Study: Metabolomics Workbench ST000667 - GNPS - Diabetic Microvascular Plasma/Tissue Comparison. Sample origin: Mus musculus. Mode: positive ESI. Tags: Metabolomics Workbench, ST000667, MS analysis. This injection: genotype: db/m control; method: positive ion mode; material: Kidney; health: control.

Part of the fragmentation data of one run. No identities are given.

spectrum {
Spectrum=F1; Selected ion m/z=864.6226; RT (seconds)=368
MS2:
184.074 | 11%
806.565 | 100%
864.617 | 12%
}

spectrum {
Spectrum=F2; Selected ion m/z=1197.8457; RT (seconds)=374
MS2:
184.073 | 28%
536.051 | 4%
672.501 | 2%
745.479 | 3%
746.490 | 4%
758.573 | 48%
759.539 | 4%
759.573 | 9%
780.542 | 41%
780.577 | 13%
781.542 | 30%
782.564 | 100%
783.536 | 4%
783.573 | 24%
783.601 | 6%
792.560 | 3%
804.546 | 60%
804.586 | 4%
805.554 | 30%
805.581 | 8%
806.570 | 27%
807.581 | 6%
808.606 | 2%
809.595 | 10%
822.608 | 3%
829.589 | 6%
830.572 | 12%
830.584 | 7%
832.582 | 65%
832.639 | 6%
833.582 | 25%
834.566 | 4%
854.566 | 62%
855.539 | 8%
855.575 | 14%
1197.851 | 47%
}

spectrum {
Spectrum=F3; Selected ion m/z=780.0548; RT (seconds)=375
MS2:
124.999 | 3%
184.074 | 74%
185.078 | 10%
624.505 | 9%
721.554 | 6%
758.566 | 74%
759.571 | 100%
760.573 | 27%
}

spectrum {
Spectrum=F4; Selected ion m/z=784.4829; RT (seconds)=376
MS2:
125.000 | 3%
184.074 | 100%
185.076 | 26%
186.078 | 10%
782.058 | 4%
}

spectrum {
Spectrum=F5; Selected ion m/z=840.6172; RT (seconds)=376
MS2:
184.074 | 15%
655.551 | 2%
699.529 | 3%
782.568 | 100%
840.614 | 12%
}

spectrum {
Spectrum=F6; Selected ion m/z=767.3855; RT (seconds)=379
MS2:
184.074 | 7%
623.500 | 9%
624.503 | 30%
625.507 | 80%
626.511 | 100%
758.567 | 14%
}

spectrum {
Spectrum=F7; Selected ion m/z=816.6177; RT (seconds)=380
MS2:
184.074 | 28%
630.555 | 3%
631.557 | 14%
675.533 | 9%
758.569 | 100%
808.580 | 7%
}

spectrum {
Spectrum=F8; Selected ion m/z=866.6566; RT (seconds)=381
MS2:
184.074 | 20%
808.583 | 100%
}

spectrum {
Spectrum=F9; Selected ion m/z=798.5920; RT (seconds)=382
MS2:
184.073 | 8%
198.090 | 4%
203.179 | 1%
239.238 | 1%
313.274 | 6%
330.278 | 1%
361.279 | 1%
367.274 | 1%
385.270 | 2%
414.284 | 1%
599.501 | 32%
613.523 | 1%
657.509 | 1%
740.520 | 16%
798.588 | 100%
}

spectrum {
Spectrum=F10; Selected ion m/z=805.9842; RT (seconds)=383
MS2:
125.001 | 2%
184.074 | 96%
185.077 | 11%
649.508 | 4%
650.521 | 31%
746.562 | 6%
747.491 | 2%
747.569 | 100%
784.582 | 19%
785.584 | 19%
802.996 | 2%
}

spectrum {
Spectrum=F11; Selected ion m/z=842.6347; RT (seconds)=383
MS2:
184.074 | 15%
784.583 | 100%
842.625 | 29%
}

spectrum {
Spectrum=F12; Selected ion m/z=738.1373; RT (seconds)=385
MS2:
125.002 | 3%
184.074 | 38%
185.079 | 15%
263.240 | 4%
306.269 | 4%
575.503 | 100%
576.506 | 8%
596.504 | 6%
597.491 | 4%
599.497 | 7%
600.531 | 6%
}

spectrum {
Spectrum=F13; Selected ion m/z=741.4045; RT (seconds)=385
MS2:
313.274 | 11%
314.278 | 8%
599.502 | 26%
600.504 | 100%
}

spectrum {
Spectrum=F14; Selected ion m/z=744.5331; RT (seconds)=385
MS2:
184.075 | 2%
313.277 | 4%
314.276 | 5%
315.278 | 4%
316.280 | 1%
575.506 | 9%
599.502 | 3%
600.504 | 16%
601.505 | 23%
601.560 | 2%
602.511 | 20%
603.515 | 58%
742.206 | 1%
744.531 | 100%
}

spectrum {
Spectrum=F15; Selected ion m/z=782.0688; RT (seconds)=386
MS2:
86.096 | 3%
124.999 | 4%
184.074 | 100%
185.075 | 10%
186.080 | 2%
198.087 | 3%
359.250 | 9%
528.338 | 4%
602.561 | 3%
626.521 | 3%
779.052 | 5%
779.113 | 6%
}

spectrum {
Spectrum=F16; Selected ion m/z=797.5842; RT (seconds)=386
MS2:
184.074 | 21%
185.078 | 4%
186.079 | 3%
187.081 | 1%
649.515 | 7%
784.579 | 21%
785.583 | 13%
790.567 | 1%
792.583 | 21%
793.593 | 12%
795.012 | 1%
797.591 | 100%
}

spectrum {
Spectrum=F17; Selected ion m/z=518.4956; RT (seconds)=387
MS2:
250.255 | 9%
262.252 | 100%
280.260 | 19%
500.469 | 2%
500.492 | 7%
518.494 | 82%
}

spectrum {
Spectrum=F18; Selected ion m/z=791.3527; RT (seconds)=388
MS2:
184.073 | 14%
339.290 | 2%
605.552 | 7%
606.553 | 5%
649.515 | 69%
650.520 | 100%
}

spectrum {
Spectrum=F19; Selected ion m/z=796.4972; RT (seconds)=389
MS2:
125.000 | 4%
184.073 | 100%
185.077 | 34%
186.078 | 31%
187.081 | 6%
792.585 | 10%
794.032 | 3%
}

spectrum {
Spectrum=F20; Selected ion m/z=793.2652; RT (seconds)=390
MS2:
86.099 | 5%
125.001 | 9%
184.074 | 100%
184.963 | 3%
185.076 | 8%
482.360 | 3%
790.044 | 5%
791.036 | 3%
}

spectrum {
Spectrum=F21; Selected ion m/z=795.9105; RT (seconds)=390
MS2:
125.001 | 4%
184.074 | 100%
185.077 | 46%
186.079 | 32%
187.080 | 4%
793.044 | 6%
}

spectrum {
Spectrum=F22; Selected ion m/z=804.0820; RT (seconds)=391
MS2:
184.073 | 31%
185.079 | 3%
609.546 | 4%
631.519 | 7%
755.492 | 18%
755.520 | 10%
756.494 | 15%
792.589 | 100%
793.593 | 54%
793.644 | 6%
796.614 | 2%
797.597 | 4%
804.083 | 13%
}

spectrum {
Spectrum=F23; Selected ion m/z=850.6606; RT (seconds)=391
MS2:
184.074 | 15%
792.587 | 100%
}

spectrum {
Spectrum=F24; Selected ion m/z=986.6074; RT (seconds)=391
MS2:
184.074 | 10%
792.586 | 100%
986.620 | 14%
}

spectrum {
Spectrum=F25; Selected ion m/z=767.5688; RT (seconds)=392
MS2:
184.074 | 9%
339.290 | 7%
340.293 | 6%
625.517 | 12%
626.521 | 100%
}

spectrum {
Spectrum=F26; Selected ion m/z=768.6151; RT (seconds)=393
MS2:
125.001 | 2%
184.074 | 94%
185.076 | 2%
339.290 | 4%
340.292 | 6%
341.295 | 3%
579.536 | 5%
625.517 | 9%
626.521 | 19%
627.525 | 100%
766.115 | 4%
}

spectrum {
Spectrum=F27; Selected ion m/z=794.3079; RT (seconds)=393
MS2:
125.001 | 4%
184.074 | 100%
185.077 | 14%
734.568 | 38%
735.570 | 5%
}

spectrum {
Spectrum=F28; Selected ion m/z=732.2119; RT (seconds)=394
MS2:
125.000 | 4%
184.073 | 100%
713.586 | 2%
}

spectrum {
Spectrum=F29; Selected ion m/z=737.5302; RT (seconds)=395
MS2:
125.000 | 3%
184.074 | 100%
185.077 | 40%
186.078 | 31%
187.082 | 3%
735.204 | 3%
}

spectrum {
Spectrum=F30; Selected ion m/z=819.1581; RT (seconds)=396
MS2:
86.098 | 2%
125.001 | 4%
184.074 | 100%
760.583 | 11%
815.978 | 3%
}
